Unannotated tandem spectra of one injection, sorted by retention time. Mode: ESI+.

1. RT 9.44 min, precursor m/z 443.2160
m/z (Th)   I(rel)
427.325    257
426.276    454
410.288    325
403.253    472
403.211    355
399.281    303
399.224    257
393.184    333
386.233    318
366.713    393
333.216    348
317.142    1000
317.129    429
315.121    408
308.187    280
297.261    265
295.174    454
279.078    287
272.216    431
257.120    408
231.132    272
193.190    469
161.103    257
160.963    416
159.123    303
135.087    431
124.091    476
122.074    355

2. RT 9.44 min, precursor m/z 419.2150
m/z (Th)   I(rel)
402.229    459
401.316    449
401.281    396
401.260    541
387.260    450
365.216    450
361.240    378
361.222    721
359.229    838
357.275    414
338.224    486
337.236    420
337.222    441
337.176    378
321.166    730
320.216    396
319.238    559
300.115    946
282.735    766
245.161    585
223.132    1000
207.147    486
193.139    585
191.107    603
159.085    387
147.118    594
126.031    369
125.124    569

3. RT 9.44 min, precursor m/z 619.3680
m/z (Th)   I(rel)
619.375    1000
609.820    69
603.354    58
602.406    38
602.346    40
601.376    41
565.366    44
561.338    41
557.827    40
535.819    62
531.366    59
508.702    41
497.334    35
468.326    35
461.245    40
391.248    34
382.190    40
379.244    35
335.235    90
311.194    44
263.814    46
227.060    36
221.128    37
207.069    39
193.093    43
161.139    56
151.113    43
123.088    40

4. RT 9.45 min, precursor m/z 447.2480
m/z (Th)   I(rel)
429.294    452
429.263    742
411.263    414
407.183    1000
389.215    414
387.288    423
387.252    375
365.266    616
352.313    433
335.198    587
333.214    452
307.189    741
305.143    375
289.180    519
277.161    404
276.202    423
275.151    375
262.261    481
254.206    558
251.182    366
232.177    385
223.063    760
214.145    635
179.102    731
153.055    404
134.101    433
109.066    519
69.068     404

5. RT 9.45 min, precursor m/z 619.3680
m/z (Th)   I(rel)
602.335    393
601.240    346
582.855    327
571.007    439
559.340    529
542.348    421
532.337    552
532.278    449
519.304    673
511.608    355
511.252    383
489.323    439
474.727    580
418.229    636
367.194    505
353.225    486
352.162    495
351.140    393
333.155    337
317.157    1000
291.196    383
247.137    533
191.085    327
183.118    411
149.024    807
147.110    383
137.060    402
105.067    318

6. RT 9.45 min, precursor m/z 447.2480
m/z (Th)   I(rel)
430.306    372
429.297    239
429.282    421
407.297    255
407.187    1000
389.271    810
389.230    370
388.272    569
365.265    340
350.248    340
344.286    281
337.250    261
321.141    235
319.254    353
318.144    307
307.188    314
304.188    242
278.189    301
260.157    372
235.128    274
226.167    301
223.136    294
216.095    392
208.097    418
201.134    340
164.109    255
137.098    451
95.083     372

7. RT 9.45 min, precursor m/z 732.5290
m/z (Th)   I(rel)
732.527    636
716.526    238
714.504    116
714.444    222
714.411    146
692.331    269
692.303    538
691.325    311
691.300    997
679.934    102
600.602    218
571.329    102
537.150    111
357.146    229
291.230    114
291.215    188
251.212    113
237.153    178
233.182    428
233.169    216
175.132    1000
124.091    264
118.095    181
117.095    276
117.090    848
115.080    111
115.073    141
59.050     204

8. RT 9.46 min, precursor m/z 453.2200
m/z (Th)   I(rel)
435.264    53
413.261    80
412.187    57
397.245    58
371.175    59
371.160    143
350.154    57
325.178    51
269.184    58
269.136    52
242.103    58
240.126    77
239.173    57
239.127    478
238.121    96
238.112    93
237.116    220
237.107    206
225.161    54
217.156    64
207.142    57
159.121    56
155.089    52
139.069    82
138.071    299
138.064    1000
123.040    76
111.084    64

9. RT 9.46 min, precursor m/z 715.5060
m/z (Th)   I(rel)
705.660    78
698.389    78
697.440    71
675.346    131
662.300    132
658.367    69
657.389    68
629.902    84
622.338    69
621.926    74
609.429    66
579.342    73
562.228    63
530.281    116
321.244    88
289.195    74
287.175    137
269.206    61
241.168    63
233.180    141
231.191    91
223.180    78
175.135    777
165.100    119
133.087    84
117.093    1000
115.079    228
59.047     114

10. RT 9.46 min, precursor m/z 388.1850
m/z (Th)   I(rel)
307.143    260
306.135    694
306.125    234
278.106    125
277.128    145
277.107    1000
276.118    117
275.114    36
274.122    60
261.178    36
249.113    220
246.116    51
245.092    119
245.079    198
244.098    93
217.091    55
216.103    38
214.065    47
207.066    466
175.038    126
166.066    71
165.056    338
153.051    37
125.062    186
124.075    60
121.032    72
114.098    61
112.114    96

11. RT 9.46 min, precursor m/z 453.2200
m/z (Th)   I(rel)
436.349    36
435.265    46
413.246    47
408.261    36
380.285    43
371.162    114
371.084    36
349.193    34
271.093    34
240.131    34
239.138    70
239.123    135
238.133    39
238.122    83
238.107    67
237.112    338
226.098    38
175.145    41
165.123    36
145.106    35
139.074    37
139.067    36
138.067    1000
123.122    36
123.088    49
123.040    61
121.104    39
107.090    34

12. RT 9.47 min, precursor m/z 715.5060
m/z (Th)   I(rel)
698.472    148
675.347    117
664.378    66
661.387    63
629.372    70
620.323    65
608.846    65
578.359    103
545.419    72
503.206    92
470.209    68
456.263    65
441.295    88
383.190    120
376.308    65
371.195    78
357.153    225
333.159    88
312.371    90
291.230    75
233.178    169
233.165    88
187.113    70
175.140    305
175.131    260
117.091    1000
115.081    153
59.049     145

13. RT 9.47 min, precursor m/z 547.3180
m/z (Th)   I(rel)
539.753    343
510.283    333
506.262    1000
494.295    352
489.385    426
479.834    611
465.289    361
433.291    491
433.218    445
386.263    454
364.235    333
361.277    324
351.207    333
349.193    426
336.236    361
333.189    389
321.199    454
319.184    343
310.245    398
309.172    343
299.153    324
295.088    398
276.089    482
246.120    343
193.094    398
173.130    343
167.147    352
123.077    778

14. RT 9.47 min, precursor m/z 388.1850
m/z (Th)   I(rel)
347.223    44
307.136    55
306.135    936
278.115    209
277.108    1000
276.128    343
274.104    84
249.120    134
249.106    92
248.137    42
246.095    42
245.095    172
245.081    225
244.101    155
207.073    169
207.063    292
175.043    56
165.057    505
163.124    52
154.085    67
153.055    103
137.102    55
126.061    48
125.060    149
124.081    95
121.026    73
112.115    48
83.016     130

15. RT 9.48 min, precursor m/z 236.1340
m/z (Th)   I(rel)
222.156    20
222.146    83
221.141    1000
220.134    228
207.123    29
206.118    256
193.108    30

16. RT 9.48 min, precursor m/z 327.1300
m/z (Th)   I(rel)
310.349    268
310.201    258
310.186    402
299.176    340
294.136    299
282.218    309
281.165    412
281.129    350
271.145    587
258.148    412
258.106    1000
245.175    408
241.181    515
197.096    268
190.140    371
167.202    340
160.131    340
157.108    268
147.120    340
135.088    340
125.047    495
123.120    320
111.076    402
109.104    557
109.072    598
107.085    330
97.099     289
85.031     258

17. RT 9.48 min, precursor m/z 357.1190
m/z (Th)   I(rel)
341.245    424
340.359    515
317.218    1000
303.325    424
300.204    454
294.215    424
276.266    742
276.182    409
260.062    424
256.180    697
254.255    712
244.185    879
216.155    409
201.127    454
201.103    454
198.141    500
187.123    500
173.063    606
167.034    500
148.115    515
134.098    424
129.077    485
124.085    470
121.096    439
113.020    394
110.110    470
109.079    424
106.081    773

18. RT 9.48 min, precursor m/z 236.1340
m/z (Th)   I(rel)
222.152    64
222.142    73
221.141    1000
220.134    366
207.123    27
206.126    86
206.117    233
193.115    21
193.105    25
179.101    25

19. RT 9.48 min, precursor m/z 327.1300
m/z (Th)   I(rel)
287.216    492
287.147    424
286.233    576
273.183    559
268.244    712
259.120    559
256.206    559
235.115    542
228.118    475
226.185    695
214.114    593
212.121    424
211.098    610
207.125    525
204.976    458
195.036    424
181.113    475
181.041    424
176.061    695
165.072    1000
161.096    441
157.102    882
146.107    424
145.092    864
139.085    458
123.091    661
81.041     898
79.054     559

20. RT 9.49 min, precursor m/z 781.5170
m/z (Th)   I(rel)
781.526    1000
777.161    9
764.436    22
763.481    17
753.462    13
752.417    10
730.833    12
701.297    12
699.316    13
666.415    9
653.395    10
594.874    13
586.340    10
571.357    9
566.392    12
550.317    9
540.348    15
532.818    9
530.316    8
503.283    9
449.255    9
437.263    9
393.150    9
357.144    11
224.182    9
213.121    11
145.123    10
133.088    28

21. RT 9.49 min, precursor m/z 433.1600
m/z (Th)   I(rel)
416.286    477
415.258    540
393.207    540
378.281    460
375.252    313
375.218    680
373.244    428
373.221    1000
358.235    376
351.143    454
351.130    579
344.704    336
335.109    321
332.320    383
318.195    540
293.182    547
291.700    368
279.154    618
261.148    938
251.155    352
179.070    376
177.132    344
167.146    313
162.092    313
145.068    532
133.108    376
123.081    383
123.045    446

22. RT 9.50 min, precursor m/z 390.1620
m/z (Th)   I(rel)
373.281    941
373.238    529
354.243    341
345.280    799
333.235    659
321.251    423
319.196    365
304.022    412
299.127    647
289.206    494
267.106    1000
258.132    365
249.116    376
224.172    423
218.112    541
211.128    376
186.130    506
149.128    741
149.095    413
146.113    353
135.081    353
131.092    553
111.114    329
109.102    365
109.075    1000
107.057    518
106.077    353
101.109    670

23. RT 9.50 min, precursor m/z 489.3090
m/z (Th)   I(rel)
471.281    137
449.282    165
449.249    179
430.258    162
408.139    214
408.109    242
407.143    298
393.271    134
368.117    157
368.090    134
367.104    1000
366.146    149
366.120    374
366.105    207
365.087    211
357.138    130
341.176    134
330.772    314
321.217    140
319.228    140
293.182    124
291.152    124
279.160    140
224.173    140
194.114    199
176.108    134
151.082    273
133.104    150

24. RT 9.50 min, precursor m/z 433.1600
m/z (Th)   I(rel)
415.249    453
392.256    1000
377.155    474
375.271    979
374.244    979
373.239    495
370.155    653
369.151    474
352.199    411
351.167    674
351.135    468
329.246    495
316.206    453
279.161    558
251.182    453
237.153    895
209.123    442
203.118    822
181.091    506
178.126    432
177.116    495
177.106    415
177.090    442
149.141    421
135.084    453
123.080    421
123.043    506
107.083    506

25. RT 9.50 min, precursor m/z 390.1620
m/z (Th)   I(rel)
384.207    1000
373.237    408
333.236    990
317.203    367
290.210    357
281.135    316
264.170    439
259.097    388
239.173    500
235.126    470
230.156    521
223.149    377
218.150    377
203.145    459
201.154    337
196.115    490
195.105    572
181.052    459
171.119    510
163.078    337
123.120    377
123.077    424
123.046    337
121.103    490
111.086    337
110.062    398
95.082     398
83.093     357

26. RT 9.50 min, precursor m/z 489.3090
m/z (Th)   I(rel)
453.295    176
432.225    256
431.291    200
431.260    216
429.308    188
417.142    180
408.282    308
408.123    361
401.302    170
394.315    168
385.220    228
367.103    1000
366.102    300
362.102    160
351.184    172
343.263    240
338.186    176
334.156    164
320.051    156
319.226    329
262.150    228
253.145    172
239.075    192
203.110    204
168.109    272
165.092    160
149.092    152
121.109    232

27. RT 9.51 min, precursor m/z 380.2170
m/z (Th)   I(rel)
363.180    274
345.239    198
339.192    1000
339.173    244
322.185    172
321.259    249
321.247    261
295.181    172
282.197    191
278.153    249
270.158    179
264.199    216
261.192    389
261.148    255
258.013    210
223.169    185
197.105    191
183.065    402
154.128    204
153.063    287
153.027    179
137.062    249
135.119    172
127.072    338
121.095    210
110.068    191
82.053     217
81.064     255

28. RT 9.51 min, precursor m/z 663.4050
m/z (Th)   I(rel)
663.407    1000
646.313    49
627.446    29
618.133    28
617.398    25
609.870    34
605.419    52
603.423    36
603.371    58
598.333    36
568.392    43
565.292    46
549.297    25
517.655    39
514.407    26
511.858    58
511.283    34
489.279    39
473.279    28
465.293    27
455.288    26
423.204    26
370.161    43
365.240    28
360.270    42
335.181    25
305.149    35
123.078    44

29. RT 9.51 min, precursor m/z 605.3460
m/z (Th)   I(rel)
588.391    718
588.353    454
587.383    675
565.149    419
564.313    430
522.352    489
515.395    477
513.317    442
477.299    768
476.287    500
441.222    361
433.230    1000
423.244    733
419.200    419
405.185    547
402.326    477
391.257    722
391.224    454
379.257    628
377.204    361
373.167    547
335.195    558
327.157    588
301.113    605
298.213    593
220.823    384
151.146    384
149.138    465

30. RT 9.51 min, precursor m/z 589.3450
m/z (Th)   I(rel)
581.355    404
572.338    708
571.387    719
571.316    697
561.341    562
553.307    382
529.325    562
529.302    573
529.248    427
508.315    495
503.709    393
484.271    404
463.255    1000
359.238    382
325.037    495
311.255    472
311.063    506
233.115    517
228.178    404
200.125    404
179.145    809
159.126    517
149.027    371
137.065    449
134.105    528
123.082    562
121.073    708
107.085    404

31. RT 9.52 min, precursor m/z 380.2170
m/z (Th)   I(rel)
363.254    307
348.168    212
339.195    1000
339.179    287
327.352    307
322.177    226
320.332    197
311.190    263
301.197    256
284.134    248
281.113    351
270.117    263
267.204    256
252.193    197
243.180    219
163.151    431
158.112    197
157.995    190
150.026    212
133.073    241
123.117    562
123.091    226
123.079    320
119.095    424
119.086    329
111.080    219
109.068    234
95.089     270

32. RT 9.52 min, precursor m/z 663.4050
m/z (Th)   I(rel)
645.826    315
645.433    1000
645.376    378
645.325    351
619.411    306
607.391    306
594.662    351
579.247    423
561.343    676
503.304    297
478.321    324
461.299    306
455.012    378
453.288    405
449.254    441
440.287    531
433.317    549
334.195    297
333.202    423
317.213    288
293.107    342
281.197    378
280.128    523
264.166    396
245.147    324
235.169    432
163.141    405
112.114    487

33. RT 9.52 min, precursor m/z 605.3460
m/z (Th)   I(rel)
587.428    611
587.367    1000
587.258    484
529.350    495
507.349    527
489.795    645
465.257    688
463.302    581
454.363    731
446.303    484
433.238    795
429.238    581
419.237    957
419.196    720
391.242    731
377.259    419
377.193    430
370.744    473
365.236    538
352.229    731
339.213    656
327.157    538
317.211    430
316.170    688
313.258    462
304.237    462
201.087    882
152.108    570

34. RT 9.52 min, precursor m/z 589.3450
m/z (Th)   I(rel)
572.412    361
572.378    476
571.338    558
571.305    312
559.406    312
532.363    411
528.402    312
512.349    361
495.380    427
492.261    402
462.322    468
435.762    312
405.205    411
389.215    337
370.143    443
362.273    304
309.204    378
293.146    320
288.232    304
277.146    468
267.170    320
260.110    509
252.141    443
221.148    1000
202.099    427
193.116    312
179.148    378
123.078    312

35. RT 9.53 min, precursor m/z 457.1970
m/z (Th)   I(rel)
440.300    116
439.281    99
416.275    107
399.180    113
388.207    124
378.263    116
376.236    166
376.182    110
376.129    113
345.248    166
335.158    1000
335.145    347
335.052    107
328.213    138
327.225    141
318.218    102
305.213    127
261.146    110
224.170    99
207.101    99
205.085    135
190.166    104
187.153    228
147.071    107
134.097    104
128.086    209
121.062    124
89.066     118

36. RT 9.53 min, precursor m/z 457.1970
m/z (Th)   I(rel)
440.268    95
439.334    104
439.282    91
439.211    83
421.271    97
417.282    87
414.241    89
411.315    91
397.364    78
387.074    95
385.180    126
378.810    110
376.182    173
354.246    115
335.157    1000
333.201    139
301.185    93
298.136    97
254.194    78
238.100    119
217.160    87
159.114    87
140.081    106
113.061    112
107.090    91
101.066    143
97.069     87
91.059     106

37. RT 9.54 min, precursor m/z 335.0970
m/z (Th)   I(rel)
317.260    415
306.173    340
291.116    623
289.281    283
277.135    481
254.256    283
220.166    670
217.193    283
217.120    349
215.942    264
198.100    283
176.086    311
169.102    274
163.082    311
154.050    274
139.080    274
138.097    283
136.123    283
124.094    604
123.121    377
123.079    349
119.090    311
105.076    632
105.069    255
95.085     317
91.054     1000
81.069     670
79.058     679

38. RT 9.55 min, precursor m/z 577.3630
m/z (Th)   I(rel)
560.290    428
559.412    667
559.383    571
559.351    694
559.323    1000
557.994    785
542.297    547
541.360    488
537.809    726
531.252    488
521.267    893
515.365    536
515.305    500
506.272    571
501.318    440
463.728    452
463.290    488
445.178    476
389.244    643
379.270    762
363.276    691
340.225    559
326.165    428
305.177    667
280.691    440
224.119    607
219.096    559
201.170    881

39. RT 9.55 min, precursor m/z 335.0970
m/z (Th)   I(rel)
295.211    668
291.214    389
291.169    472
287.199    708
278.192    403
252.081    375
235.062    347
234.054    597
225.166    569
218.105    556
205.165    1000
197.089    639
192.145    514
158.068    569
156.987    333
151.110    417
148.087    361
135.122    778
135.103    333
133.104    333
123.117    514
123.081    597
122.080    569
119.092    514
113.061    403
112.995    389
108.093    333
83.058     444

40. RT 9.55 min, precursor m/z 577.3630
m/z (Th)   I(rel)
561.296    430
560.346    677
560.280    892
559.333    527
550.320    527
542.284    624
537.222    495
519.335    538
518.311    742
517.317    677
463.298    581
405.236    1000
398.316    419
373.149    409
361.171    430
342.262    624
325.248    656
263.169    419

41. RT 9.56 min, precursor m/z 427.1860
m/z (Th)   I(rel)
427.180    573
410.247    733
389.180    578
387.162    521
377.273    817
373.160    366
369.244    409
363.103    691
345.163    395
323.167    831
317.683    423
309.291    423
292.187    409
273.264    366
261.231    1000
258.148    380
223.096    395
219.127    550
210.092    620
203.116    719
185.116    437
174.087    691
171.126    409
138.100    366
116.064    662
110.031    437
109.105    803
81.071     437

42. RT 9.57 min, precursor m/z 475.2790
m/z (Th)   I(rel)
458.317    314
458.287    258
458.256    470
457.283    241
432.208    398
415.275    241
413.304    235
413.272    308
399.409    246
397.234    230
383.736    347
380.300    375
353.148    303
352.138    1000
351.134    700
348.269    230
275.152    280
261.152    308
261.123    762
257.159    454
250.183    274
238.229    286
217.203    280
207.108    235
205.117    230
169.107    291
147.116    258
123.075    224

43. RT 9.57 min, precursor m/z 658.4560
m/z (Th)   I(rel)
649.905    44
649.884    38
603.255    38
576.362    40
558.815    46
536.839    38
532.339    50
531.368    56
514.779    43
509.310    33
508.731    43
503.781    39
486.249    33
472.284    56
325.050    36
299.146    64
296.191    48
296.169    43
228.140    38
227.205    35
217.153    113
206.125    38
160.114    45
155.111    52
147.121    36
117.097    53
102.065    43
101.062    1000

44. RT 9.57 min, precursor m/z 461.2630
m/z (Th)   I(rel)
443.327    667
443.286    467
443.256    438
425.305    518
421.239    562
401.225    410
389.238    533
368.280    552
364.180    829
339.073    514
337.184    543
323.167    429
309.194    1000
301.090    448
252.174    467
249.138    390
249.114    438
239.160    933
225.137    390
199.121    438
197.114    419
140.089    476
139.117    400
133.103    486
123.085    647
109.105    457
97.109     495
77.042     543

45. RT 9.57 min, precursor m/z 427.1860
m/z (Th)   I(rel)
419.778    294
419.317    250
410.276    338
409.244    287
387.258    515
387.170    265
386.236    405
382.078    250
368.168    559
340.210    272
329.126    257
309.142    441
299.151    243
256.147    243
210.092    735
210.043    272
193.110    404
164.116    419
160.121    404
145.071    346
135.080    287
130.067    346
123.079    287
123.040    323
110.037    1000
99.083     294
95.091     846
85.037     412

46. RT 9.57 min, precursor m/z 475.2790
m/z (Th)   I(rel)
458.341    448
458.282    967
458.260    452
457.293    633
457.272    1000
446.317    458
435.263    467
418.231    486
417.273    402
411.304    448
393.103    700
392.766    448
376.259    439
375.224    420
372.173    458
352.139    850
334.181    523
322.246    467
291.159    430
261.174    551
251.139    486
207.104    523
181.133    598
173.133    392
159.116    458
149.099    766
137.097    434
129.072    486

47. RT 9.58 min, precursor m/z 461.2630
m/z (Th)   I(rel)
443.279    1000
420.298    659
418.288    524
416.322    911
405.234    744
403.273    744
401.242    768
399.318    720
399.284    951
389.199    488
386.888    951
337.176    598
331.216    963
319.164    914
314.661    500
291.178    476
280.169    488
267.144    584
265.141    488
260.129    585
248.134    793
243.203    573
243.093    610
207.069    598
174.131    488
163.121    780
135.102    622
107.085    610

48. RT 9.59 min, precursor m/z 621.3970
m/z (Th)   I(rel)
612.826    658
604.422    461
603.410    724
599.901    500
585.330    566
577.435    566
577.376    789
561.322    553
552.350    487
545.354    474
539.336    618
509.812    539
493.412    526
493.313    1000
489.251    671
476.502    513
420.273    553
413.247    434
409.256    434
404.724    474
279.169    829
240.179    579
219.098    895
171.136    474
140.069    434
133.086    487
132.043    513
130.052    539

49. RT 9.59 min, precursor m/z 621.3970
m/z (Th)   I(rel)
604.376    375
603.387    1000
587.349    567
584.684    394
574.252    673
561.372    452
557.417    394
535.362    759
521.233    452
510.806    884
499.959    759
471.249    375
466.272    375
417.313    692
412.129    423
409.277    634
402.232    692
392.236    682
361.301    596
361.273    567
309.138    452
253.224    509
191.109    375
167.992    471
167.070    423
129.089    500
127.047    663
123.081    442

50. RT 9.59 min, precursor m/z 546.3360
m/z (Th)   I(rel)
546.340    1000
505.382    157
487.296    228
480.836    186
430.168    168
421.251    178
363.194    146
362.173    146
359.215    173
351.706    153
337.245    218
332.267    186
330.231    150
277.222    318
212.150    403
209.122    210
208.107    139
200.066    175
177.115    139
155.113    421
147.065    289
141.090    271
131.072    289
123.117    161
121.070    301
121.064    200
116.081    146
103.039    558

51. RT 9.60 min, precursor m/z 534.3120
m/z (Th)   I(rel)
534.311    1000
517.342    204
517.308    268
516.348    164
506.334    383
490.383    208
490.359    176
488.335    172
479.350    255
473.332    291
462.290    244
454.139    160
434.325    204
422.274    252
417.123    156
393.223    225
392.066    152
375.225    235
363.227    164
351.212    164
342.189    271
337.708    192
315.212    152
250.142    263
246.156    172
234.206    176
133.105    248
115.970    208

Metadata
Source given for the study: cover crops
Preparation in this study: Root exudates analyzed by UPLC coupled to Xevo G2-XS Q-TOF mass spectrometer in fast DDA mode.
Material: root exudate
Title: CoverCrop RootExudates LCMS/MS DDA
